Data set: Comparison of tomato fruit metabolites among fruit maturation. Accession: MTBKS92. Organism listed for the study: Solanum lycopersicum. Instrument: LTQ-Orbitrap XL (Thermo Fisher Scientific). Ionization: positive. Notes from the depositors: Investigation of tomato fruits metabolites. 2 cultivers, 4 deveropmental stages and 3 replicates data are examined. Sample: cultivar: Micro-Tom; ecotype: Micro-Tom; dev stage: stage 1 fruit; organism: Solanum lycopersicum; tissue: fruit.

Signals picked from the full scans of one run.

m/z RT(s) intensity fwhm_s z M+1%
102.091 3311 3.1e5 16 - -
254.248 3321 1.1e5 25 1 20
235.177 3321 8.7e4 12 - -
327.271 3321 4.7e4 315 - -
102.091 3327 2.9e5 21 - -
336.326 3360 1.2e5 34 1 27
790.589 3361 1.0e5 36 1 41
102.091 3367 3.3e5 34 - -
746.562 3371 2.9e5 37 1 39
132.004 3377 8.1e4 2141 - -
685.510 3379 4.6e4 38 1 37
235.176 3381 5.4e4 24 - -
368.316 3385 4.9e4 30 1 28
641.483 3389 6.1e4 37 1 31
679.439 3390 4.0e4 42 1 38
616.490 3397 6.3e4 37 - -
597.457 3403 9.0e4 35 - -
635.413 3404 4.7e4 49 1 50
591.387 3406 5.7e4 56 1 37
553.431 3410 1.1e5 34 1 33
371.228 3410 6.7e4 36 1 15
327.201 3413 9.1e4 38 1 17
102.091 3415 3.1e5 43 - -
263.237 3415 6.5e4 22 1 21
235.186 3421 4.0e4 27 - -
283.175 3427 1.4e5 41 1 15
547.361 3427 5.5e4 54 - -
465.378 3428 1.4e5 37 1 28
509.405 3428 1.1e5 37 1 34
503.334 3432 5.9e4 40 - -
235.184 3437 4.9e4 47 - -
459.308 3439 4.8e4 45 1 21
421.352 3441 2.1e5 35 1 23
239.149 3441 1.4e5 39 1 11
466.410 3441 4.4e4 39 1 25
336.326 3445 2.6e5 27 1 24
422.384 3447 6.1e4 39 1 25
235.176 3449 4.6e4 46 - -
377.326 3451 4.0e5 41 - -
195.123 3451 1.5e5 42 - -
378.358 3453 4.8e4 41 - -
378.329 3457 9.3e4 37 1 8
350.326 3459 2.0e5 39 - -
333.300 3463 1.7e5 39 - -
151.097 3463 1.4e5 41 - -
351.330 3464 4.0e4 39 - -
235.177 3466 5.2e4 26 - -
107.070 3472 4.5e4 37 - -
268.263 3478 1.2e5 24 1 20
102.091 3480 2.7e5 25 - -
235.176 3492 8.3e4 14 - -
235.185 3492 6.3e4 12 - -
102.091 3498 2.9e5 20 - -
102.091 3514 2.7e5 16 - -
235.177 3518 4.0e4 10 - -
235.175 3528 4.4e4 16 - -
102.091 3538 2.7e5 40 - -
804.604 3554 8.2e4 44 1 49
760.578 3564 2.3e5 45 1 38
235.184 3564 7.4e4 20 1 8
235.176 3564 5.6e4 36 - -
102.091 3572 2.6e5 17 - -
674.532 3579 4.5e4 45 - -
699.525 3581 3.9e4 46 1 34
235.176 3587 4.9e4 28 - -
235.185 3588 5.9e4 24 - -
352.321 3590 4.3e5 32 1 24
673.529 3592 2.5e5 43 - -
655.499 3596 5.6e4 41 - -
102.091 3598 2.9e5 40 - -
371.227 3600 5.1e4 50 - -
611.473 3603 6.9e4 45 1 37
445.120 3612 7.4e4 21 1 26
630.506 3612 5.8e4 45 - -
480.157 3612 5.5e4 20 1 22
463.130 3614 1.7e5 20 1 6
464.129 3616 4.5e4 21 - -
649.429 3618 4.2e4 54 - -
605.402 3619 5.5e4 48 1 36
523.420 3627 9.0e4 50 - -
567.447 3627 8.2e4 47 - -
327.201 3627 7.2e4 54 - -
235.184 3627 5.3e4 30 - -
541.450 3628 3.1e5 46 - -
561.376 3637 5.7e4 50 - -
542.453 3637 5.1e4 41 - -
479.394 3641 1.2e5 49 1 28
517.350 3644 5.4e4 51 - -
497.424 3646 2.9e5 49 - -
283.175 3646 1.3e5 55 1 13
313.274 3646 4.3e4 24 1 27
205.633 3648 8.1e4 22 2 28
401.248 3650 4.9e4 24 1 19
234.132 3651 6.0e4 24 2 25
331.284 3651 5.0e4 24 1 21
435.306 3651 4.3e4 24 1 26
416.275 3651 4.3e4 26 1 23
415.237 3651 3.9e4 24 - -
239.149 3653 1.2e5 53 1 14
235.185 3657 4.2e4 13 - -
435.368 3659 1.6e5 48 1 26
480.426 3661 4.3e4 44 1 32
473.324 3667 4.7e4 58 - -
102.091 3669 2.5e5 61 - -
195.123 3669 1.4e5 55 - -
391.342 3679 3.3e5 50 1 27
151.096 3679 1.4e5 57 - -
436.400 3679 6.3e4 40 1 25
392.373 3679 4.7e4 53 - -
282.271 3683 4.1e4 10 - -
282.272 3684 6.4e4 12 - -
282.287 3684 6.3e4 13 - -
347.316 3688 1.4e5 48 - -
390.313 3688 4.1e4 29 1 27
364.342 3689 2.0e5 46 1 24
265.253 3689 9.7e4 23 1 23
247.242 3689 5.2e4 23 1 18
235.185 3701 4.6e4 29 - -
107.070 3705 5.1e4 49 - -
372.347 3712 1.3e5 27 1 26
551.853 3712 4.9e4 1206 - -
235.185 3720 4.5e4 14 - -
235.177 3722 4.3e4 33 - -
270.279 3726 4.3e4 26 1 18
235.184 3742 5.4e4 14 - -
235.175 3744 4.9e4 14 - -
283.282 3748 6.2e4 32 - -
235.184 3792 4.6e4 34 - -
354.337 3796 8.0e4 26 1 27
235.176 3827 4.5e4 36 - -
235.184 3843 4.5e4 36 - -
235.177 3846 9.6e4 18 - -
102.091 3867 2.0e5 64 - -
235.185 3869 5.1e4 40 - -
235.176 3889 4.2e4 40 - -
235.185 3909 5.9e4 8 - -
414.358 3913 7.8e4 46 1 27
235.176 3997 4.0e4 20 - -
871.479 3998 5.7e4 18 1 55
379.156 3998 4.7e4 18 2 48
682.363 4000 3.8e4 18 1 44
540.947 4002 1.9e5 1617 - -
284.295 4013 1.8e5 25 1 20
371.101 4029 6.2e4 22 1 22
554.176 4035 5.6e4 20 1 30
235.177 4039 5.2e4 12 - -
378.791 4061 1.3e5 25 - -
199.135 4061 5.6e4 35 2 24
240.161 4061 4.0e4 37 - -
565.429 4063 1.2e5 19 2 75
403.280 4063 5.1e4 33 - -
359.316 4065 3.5e5 23 1 21
549.454 4065 1.1e5 21 2 91
227.634 4065 8.3e4 33 2 35
376.342 4065 4.6e4 21 1 21
736.598 4065 4.6e4 17 2 93
386.275 4067 3.2e5 23 2 45
341.305 4067 2.9e5 21 1 23
378.289 4067 2.7e5 25 1 11
557.443 4067 2.3e5 19 2 70
741.582 4067 1.6e5 21 1 45
770.535 4067 1.4e5 21 1 50
370.300 4067 1.3e5 23 2 60
248.148 4069 1.7e5 31 2 26
761.589 4069 1.4e5 19 1 40
463.337 4069 1.2e5 31 1 28
423.286 4069 1.2e5 29 1 26
444.306 4069 1.0e5 31 1 23
249.148 4069 8.2e4 27 - -
443.268 4069 8.0e4 35 1 20
453.253 4069 6.6e4 31 1 22
801.576 4069 6.6e4 25 1 46
458.232 4069 6.1e4 31 1 48
267.268 4069 5.8e4 29 - -
219.648 4071 1.9e5 35 2 24
232.173 4071 8.9e4 33 2 17
188.000 4071 7.8e4 33 - -
429.279 4071 6.2e4 37 - -
653.590 4071 5.2e4 25 1 37
545.944 4074 1.1e5 1630 - -
384.347 4074 6.0e4 31 1 24
338.342 4074 4.6e4 37 - -
310.310 4082 3.9e4 21 1 17
235.177 4088 5.5e4 29 - -
546.613 4096 4.6e4 1046 - -
235.176 4124 4.3e4 20 - -
235.184 4132 5.0e4 44 - -
125.986 4138 3.9e4 576 - -
235.186 4140 4.5e4 54 1 14
235.176 4156 3.9e4 40 - -
534.937 4162 9.7e4 1181 - -
235.176 4209 4.5e4 51 - -
235.185 4231 5.4e4 18 - -
541.281 4253 9.1e4 1115 - -
235.176 4255 3.8e4 48 - -
442.389 4263 7.3e4 38 - -
535.271 4307 7.1e4 1034 - -
235.185 4353 3.9e4 42 - -
551.351 4359 6.4e4 1624 - -
540.612 4371 2.3e5 1663 - -
